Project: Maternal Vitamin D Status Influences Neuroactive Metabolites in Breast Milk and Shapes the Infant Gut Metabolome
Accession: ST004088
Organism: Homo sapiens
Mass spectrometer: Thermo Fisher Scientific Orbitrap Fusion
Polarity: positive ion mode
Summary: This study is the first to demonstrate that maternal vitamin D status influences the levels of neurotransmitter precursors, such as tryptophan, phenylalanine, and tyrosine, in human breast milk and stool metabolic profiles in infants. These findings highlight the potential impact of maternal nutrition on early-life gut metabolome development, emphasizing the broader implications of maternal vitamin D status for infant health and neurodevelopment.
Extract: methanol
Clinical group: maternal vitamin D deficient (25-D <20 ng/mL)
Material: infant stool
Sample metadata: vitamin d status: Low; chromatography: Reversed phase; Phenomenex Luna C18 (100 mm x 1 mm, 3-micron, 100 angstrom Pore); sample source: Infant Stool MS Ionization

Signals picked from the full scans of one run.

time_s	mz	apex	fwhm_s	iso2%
102	174.0999	1.9e4	10	-
102	301.0603	1.7e4	5	-
103	131.5423	1.1e5	7	-
103	122.5370	5.5e4	10	-
103	424.1923	4.3e4	11	-
103	140.0327	2.4e4	9	-
103	293.0353	1.7e4	6	-
103	219.0265	1.2e5	10	-
103	383.1157	6.3e4	7	-
103	131.1179	4.7e4	10	-
103	192.5571	3.7e4	8	-
103	148.5363	2.6e4	9	-
103	160.0443	2.2e4	5	-
103	119.0178	2.0e4	13	-
103	144.0490	1.8e4	5	-
103	237.0903	1.6e4	11	-
103	382.5752	1.4e4	5	-
104	143.0503	7.7e4	7	-
104	193.0542	4.9e4	9	-
104	202.0406	4.2e4	9	-
104	429.1084	3.9e4	8	-
104	128.0231	3.1e4	9	-
104	391.0920	2.0e4	5	-
104	374.5867	1.7e4	4	-
104	223.0747	4.9e4	14	-
104	192.5558	2.9e4	10	-
104	252.5654	1.7e4	6	-
105	295.1665	1.9e4	7	-
105	605.1941	1.7e4	8	-
105	342.5970	1.6e4	6	-
105	279.9875	8.7e4	16	-
105	363.6024	3.7e4	8	-
105	446.3471	3.5e4	13	-
105	291.1298	2.7e4	13	-
105	361.1340	2.4e4	8	-
105	489.0757	2.3e4	9	-
105	172.5198	2.2e4	10	-
105	524.0949	1.8e4	7	-
105	147.5172	1.8e4	9	-
105	241.0311	1.7e4	11	-
105	292.0721	1.6e4	11	-
105	356.5945	1.6e4	6	-
105	490.3731	1.6e4	11	-
106	372.1186	1.1e5	8	-
106	399.0806	6.0e4	8	-
106	262.5515	5.9e4	8	-
106	383.1032	5.4e4	7	-
106	273.5706	5.1e4	7	-
106	283.0857	3.6e4	8	-
106	546.1334	3.2e4	7	-
106	254.5627	2.9e4	7	-
106	160.1333	2.6e4	8	-
106	366.0708	2.5e4	8	-
106	205.0682	2.1e4	11	-
106	569.7252	2.1e4	6	-
106	259.5732	2.0e4	7	-
106	385.1981	1.6e4	6	-
106	263.0611	1.5e4	8	-
106	530.1559	1.4e4	4	-
106	532.1178	1.4e4	6	-
106	309.1291	9.7e4	14	-
106	147.0765	7.8e4	15	-
106	281.5863	4.5e4	6	-
106	260.0435	3.9e4	14	-
106	191.0389	3.7e4	10	-
106	183.0501	3.1e4	10	-
106	181.0705	2.0e4	8	-
106	283.0949	1.8e4	7	-
106	131.0274	1.5e4	12	-
106	418.1554	1.5e4	10	-
107	352.5831	3.1e4	7	-
107	164.0871	3.0e4	4	-
107	282.9957	2.7e4	16	-
107	371.6179	2.5e4	7	-
107	121.0689	2.3e4	13	-
107	266.5629	1.9e4	9	-
107	388.0934	5.4e4	9	-
107	209.0305	5.2e4	11	-
107	201.0520	3.9e4	10	-
107	138.5119	2.5e4	18	-
107	193.0631	2.5e4	11	-
107	133.0738	2.2e4	13	-
107	251.0341	1.5e4	12	-
107	171.0764	1.5e4	10	-
107	623.7360	1.4e4	6	-
108	569.2235	3.2e4	11	-
108	586.7221	3.0e4	9	-
108	210.0282	2.0e4	11	-
108	270.1005	1.6e4	11	-
109	150.0761	7.7e4	15	-
109	323.1446	2.3e4	12	-
109	409.8023	1.8e4	11	-
109	132.0736	1.6e4	8	-
109	114.0663	1.6e4	17	-
109	532.1535	1.5e4	11	-
109	414.0451	1.2e5	12	-
109	126.0220	1.2e5	12	-
109	208.0303	1.2e5	12	-
109	159.0765	8.8e4	12	-
109	299.0620	5.0e4	12	-
109	247.1118	4.7e4	12	-
109	100.0758	4.3e4	14	-
109	294.0031	4.3e4	10	-
109	518.3679	3.9e4	13	-
109	328.1236	3.6e4	10	-
109	286.1132	3.6e4	9	-
109	524.1678	3.0e4	11	-
109	265.1158	2.4e4	11	-
109	242.0329	2.2e4	10	-
109	300.0599	2.0e4	11	-
109	388.5951	2.0e4	8	-
109	534.3992	1.9e4	16	-
109	417.0533	1.7e4	9	-
109	295.0110	1.6e4	7	-
110	104.0707	1.2e5	12	-
110	256.1027	1.1e5	10	10
110	270.1182	1.1e5	10	-
110	198.0873	6.6e4	11	-
110	291.0836	5.9e4	8	-
110	132.0656	4.6e4	15	-
110	219.1339	3.2e4	10	-
110	300.1287	3.0e4	9	-
110	203.1139	2.7e4	9	-
110	247.1287	2.5e4	11	-
110	389.0939	2.4e4	9	-
110	385.0918	2.3e4	11	-
110	273.0749	1.6e4	9	-
110	630.7439	1.5e4	9	-
110	289.0567	1.5e4	7	-
110	209.0381	1.5e4	6	-
110	199.0250	2.9e4	11	-
110	474.3783	2.2e4	11	-
111	415.0528	6.8e4	11	-
111	314.1080	3.8e4	11	-
111	192.1594	2.0e4	9	-
111	276.0783	2.0e4	8	-
111	146.0924	1.8e4	7	-
111	261.0730	1.6e4	7	-
111	149.0266	1.5e4	12	-
111	505.1944	1.1e5	12	-
111	163.0602	6.8e4	35	-
111	586.2204	5.6e4	13	-
111	183.0863	5.6e4	11	-
111	203.1390	5.3e4	10	-
111	482.1974	4.8e4	14	-
111	214.0921	4.6e4	14	-
111	424.1683	4.4e4	12	-
111	391.6152	2.5e4	10	-
111	490.1759	2.3e4	11	-
111	181.0707	1.6e4	7	-
111	284.1339	1.6e4	8	-
111	165.0909	1.6e4	16	-
112	400.6204	3.9e4	7	-
112	198.0972	3.5e4	12	-
112	165.0757	1.9e4	15	-
112	302.6001	6.9e4	8	-
112	301.5837	3.7e4	11	-
112	164.0876	3.7e4	8	-
112	528.1915	2.9e4	13	-
112	196.0815	1.8e4	10	-
112	296.5916	1.6e4	4	-
112	299.0698	1.5e4	5	-
113	343.1421	8.6e4	13	-
113	371.3349	5.4e4	12	-
113	275.0704	4.2e4	6	-
113	318.5751	4.1e4	10	-
113	164.0949	3.0e4	10	-
113	311.5968	2.8e4	8	-
113	532.2058	2.0e4	15	-
113	137.0961	1.7e4	12	-
114	547.2337	4.7e4	11	-
114	145.0495	9.3e4	27	-
114	134.0812	5.1e4	15	-
114	303.1014	2.6e4	8	-
114	221.5652	2.2e4	11	-
114	479.2340	2.0e4	11	-
114	540.7130	1.7e4	8	-
115	221.0591	4.0e4	12	-
115	204.0805	2.4e4	6	-
115	382.1816	2.2e4	14	-
115	228.0978	2.2e4	9	-
115	473.1968	1.9e4	17	-
115	319.5754	1.9e4	8	-
115	309.5698	1.7e4	12	-
115	386.1545	1.6e4	12	-
115	422.1053	1.4e4	11	-
115	531.2024	7.1e4	17	-
115	148.0968	3.4e4	15	-
115	322.0968	3.3e4	11	-
115	267.1087	3.1e4	9	-
115	185.0389	2.4e4	12	-
115	332.1100	2.3e4	9	-
115	117.0675	2.0e4	8	-
115	204.1229	1.8e4	8	-
115	246.0677	1.8e4	7	-
115	484.1489	1.6e4	8	-
115	203.5633	1.5e4	10	-
115	476.1601	1.4e4	7	-
116	486.3781	8.7e4	12	-
116	370.1535	7.7e4	11	-
116	371.3285	7.6e4	11	-
116	228.5435	7.0e4	11	-
116	432.6414	4.2e4	9	-
116	456.0790	3.8e4	10	-
116	156.0361	2.7e4	10	-
116	424.1419	2.0e4	12	-
116	543.1860	1.9e4	7	-
116	613.2307	1.8e4	16	-
116	421.1336	1.5e4	8	-
116	327.1396	1.4e4	7	-
117	212.5686	8.3e4	12	-
117	173.0920	7.0e4	11	-
117	339.0883	3.2e4	8	-
117	412.1282	1.7e4	10	-
117	139.0502	9.9e4	8	-
117	355.1345	4.8e4	9	-
117	205.0818	2.6e4	24	-
117	440.6275	1.6e4	8	-
117	406.1316	1.5e4	12	-
118	341.1552	5.0e4	10	-
118	229.5437	3.5e4	10	-
118	311.1447	3.4e4	8	-
118	323.1134	3.4e4	10	-
118	203.1026	3.3e4	14	-
118	295.5836	2.4e4	10	-
118	116.0682	2.2e4	8	-
118	403.1230	1.9e4	9	-
118	109.0285	1.7e4	26	-
118	513.6676	1.6e4	7	-
118	462.1598	1.2e5	7	-
118	366.1393	8.0e4	17	-
118	385.1531	7.9e4	17	-
118	455.0714	4.6e4	13	-
118	360.6020	3.1e4	8	-
118	205.5520	2.5e4	10	-
118	330.0831	2.1e4	10	-
119	204.0921	4.8e4	7	-
119	470.1461	3.9e4	6	-
119	224.1013	3.6e4	16	-
119	220.0815	3.2e4	10	-
119	584.2283	2.4e4	13	-
119	230.5414	1.7e4	10	-
119	229.0451	1.5e4	4	-
119	343.6266	1.0e5	8	-
119	233.0818	8.2e4	10	-
119	359.6016	8.2e4	8	-
119	496.0978	5.3e4	22	-
119	497.1053	3.5e4	9	-
119	454.1711	3.1e4	7	-
119	192.9794	2.4e4	10	-
119	219.5383	2.4e4	11	-
119	176.5494	2.4e4	8	-
119	211.5521	2.3e4	11	-
119	150.0549	1.5e4	7	-
119	266.0869	1.5e4	7	-
119	187.0964	1.5e4	12	-
119	234.0806	1.4e4	8	-
120	249.0567	7.5e4	8	-
120	276.0163	4.6e4	15	-
120	226.0821	4.4e4	7	-
120	250.0569	3.8e4	6	-
120	389.1485	2.1e4	9	-
120	402.1601	2.1e4	12	-
120	169.0347	1.8e4	42	-
120	267.1549	4.1e4	12	-
120	322.0217	3.8e4	9	-
120	140.0706	1.6e4	27	-
120	290.2046	1.5e4	9	-
120	605.2384	1.5e4	6	-
121	371.3302	6.8e4	22	-
121	159.0252	5.6e4	10	-
121	295.1022	3.9e4	11	-
121	195.0781	2.4e4	11	-
121	344.1275	3.9e4	18	-
121	324.1125	2.7e4	5	-
121	333.1653	1.8e4	9	-
121	622.2172	1.5e4	7	-
121	578.2257	1.5e4	6	-
122	566.1717	2.2e4	8	-
122	474.1809	1.5e4	7	-
123	406.1815	3.7e4	10	-
123	344.1549	1.7e4	16	-
123	491.1857	1.6e4	7	-
123	246.1447	1.6e4	5	-
123	550.1968	1.5e4	8	-
123	152.0567	4.8e4	6	-
123	131.0703	3.4e4	10	-
123	557.7096	2.1e4	12	-
123	167.0914	1.5e4	6	-
123	293.5862	1.5e4	13	-
124	174.0873	1.0e5	9	-
124	298.1495	3.8e4	7	-
124	351.1760	3.2e4	8	-
124	187.1077	2.5e4	8	-
124	220.1179	2.1e4	6	-
124	375.1691	1.8e4	9	-
124	309.1177	1.2e5	9	-
124	152.0706	4.4e4	16	-
124	256.0814	3.6e4	7	-
124	273.0967	2.7e4	9	-
124	321.1765	1.9e4	7	-
124	248.1491	1.9e4	5	-
124	372.1860	1.8e4	5	-
124	291.1072	1.7e4	6	-
124	134.0600	1.6e4	14	-
124	455.6272	1.5e4	9	-
124	126.0914	1.5e4	10	-
124	273.1192	1.5e4	6	-
125	325.1127	1.1e5	10	-
125	427.1916	1.0e5	5	-
125	471.1701	7.8e4	9	-
125	617.2274	6.8e4	9	-
125	371.3002	5.7e4	6	-
125	206.1022	5.0e4	9	-
125	455.1751	3.1e4	9	-
125	506.2071	3.1e4	11	-
125	457.1657	2.7e4	8	-
125	293.1229	2.5e4	8	-
125	275.1348	2.5e4	8	-
125	194.0481	2.1e4	9	-
125	368.1549	2.0e4	9	-
125	222.0904	1.6e4	5	-
125	606.2592	1.1e5	5	-
125	202.1802	6.0e4	7	-
125	444.2069	4.9e4	6	-
125	231.1450	4.0e4	7	-
125	501.2283	3.3e4	7	-
125	120.1019	3.3e4	31	-
125	292.0848	3.1e4	14	-
125	485.1569	2.7e4	14	-
125	243.0723	1.5e4	4	-
126	217.1182	1.1e5	8	-
126	227.1025	1.1e5	8	-
126	621.3075	7.6e4	8	-
126	262.1284	5.3e4	7	-
126	425.1760	4.4e4	10	-
126	229.1545	3.8e4	8	-
126	411.0818	3.2e4	17	-
126	587.2282	2.7e4	9	-
126	327.1283	2.2e4	10	-
126	511.1626	1.6e4	11	-
126	234.1335	1.6e4	4	-
126	354.0993	1.5e4	5	-
126	434.1884	1.2e5	8	9
126	230.1862	1.0e5	7	-
126	231.0974	7.9e4	19	-
126	245.1131	7.8e4	9	-
126	241.1546	4.2e4	8	-
126	159.1492	3.4e4	7	-
126	190.1267	3.2e4	8	-
126	231.1338	3.0e4	7	-
126	235.9977	2.9e4	20	-
126	187.1553	2.5e4	6	-
126	345.0828	2.0e4	13	-
126	199.9766	1.6e4	19	-
126	534.2387	1.6e4	5	-
126	332.1045	1.6e4	5	-
127	374.6123	3.6e4	12	-
127	558.1854	3.2e4	12	-
127	264.0677	2.9e4	10	-
127	159.0628	2.7e4	18	-
127	280.5966	2.5e4	13	-
127	260.0833	2.2e4	7	-
127	398.0501	2.2e4	14	-
127	329.1078	1.9e4	13	-
127	211.5521	1.8e4	8	-
127	405.1332	1.6e4	7	-
127	265.0004	4.3e4	25	-
127	266.5992	1.7e4	14	-
127	419.1306	1.6e4	8	-
128	371.3313	5.6e4	11	-
128	447.6410	3.9e4	11	-
128	203.5547	2.6e4	13	-
128	427.1279	2.1e4	11	-
128	184.0492	1.7e4	13	-
128	183.0414	1.6e4	13	-
128	274.0808	1.6e4	13	-
128	346.1018	1.5e4	7	-
129	309.1073	5.0e4	17	-
129	337.0965	4.2e4	10	-
129	192.0467	3.6e4	13	-
129	153.0407	2.8e4	16	-
129	190.5737	2.4e4	13	-
129	294.5940	2.3e4	11	-
129	245.9820	2.3e4	19	-
129	370.0554	1.8e4	14	-
129	268.0807	1.7e4	3	-
129	189.0733	1.7e4	16	-
129	375.1141	1.6e4	4	-
129	233.0505	1.6e4	18	-
129	527.1366	1.6e4	9	-
129	211.5408	1.4e4	17	-
129	288.5941	3.8e4	15	-
129	160.0254	2.7e4	14	-
129	170.0518	2.1e4	18	-
129	122.5283	2.0e4	12	-
129	250.0134	1.6e4	20	-
129	176.5494	1.5e4	7	-
130	198.5625	8.2e4	17	-
130	178.0492	3.9e4	13	-
